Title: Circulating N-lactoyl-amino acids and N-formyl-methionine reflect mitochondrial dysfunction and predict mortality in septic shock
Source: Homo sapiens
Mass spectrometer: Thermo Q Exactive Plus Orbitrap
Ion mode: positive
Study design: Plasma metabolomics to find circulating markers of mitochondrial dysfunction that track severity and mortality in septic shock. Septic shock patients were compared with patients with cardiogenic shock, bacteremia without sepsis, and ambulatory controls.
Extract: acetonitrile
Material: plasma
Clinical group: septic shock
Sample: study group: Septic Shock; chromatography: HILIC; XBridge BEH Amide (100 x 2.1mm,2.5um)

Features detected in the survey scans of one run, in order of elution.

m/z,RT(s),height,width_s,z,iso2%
669.478,348,4.7e5,8,-,-
704.978,348,4.5e5,13,-,-
843.520,348,3.9e5,10,-,-
804.462,348,3.6e5,8,-,-
688.959,348,3.4e5,7,-,-
87.218,348,3.3e5,8,-,-
599.456,348,2.4e5,10,-,-
96.329,348,1.7e5,9,-,-
691.495,350,1.1e6,14,2,-
582.994,350,8.3e5,15,-,-
826.479,350,7.0e5,10,-,-
960.963,350,6.9e5,10,-,-
679.514,350,5.4e5,9,-,-
622.976,350,5.4e5,10,-,-
978.003,350,5.4e5,8,-,-
244.954,350,4.8e5,21,-,-
78.107,350,4.7e5,13,-,-
720.516,350,4.6e5,13,-,-
747.000,350,4.1e5,16,-,-
879.961,350,2.6e5,14,-,-
884.520,350,2.5e5,8,-,-
203.052,350,2.5e5,7,-,-
87.748,350,2.5e5,20,-,-
108.249,350,2.1e5,15,-,-
745.623,350,2.1e5,36,-,-
973.946,350,1.9e5,5,-,-
744.477,351,9.1e5,11,-,-
732.497,351,8.4e5,13,-,-
773.498,351,8.4e5,13,2,-
896.001,351,6.7e5,13,2,-
989.984,351,5.2e5,6,-,-
908.483,351,5.2e5,8,-,-
524.953,351,3.9e5,34,-,-
498.969,351,3.5e5,8,-,-
770.961,351,2.3e5,11,-,-
797.961,351,2.2e5,17,-,-
739.980,351,1.7e5,9,-,-
802.518,352,4.8e5,11,-,-
432.964,352,2.8e5,10,-,-
978.506,352,2.5e5,7,-,-
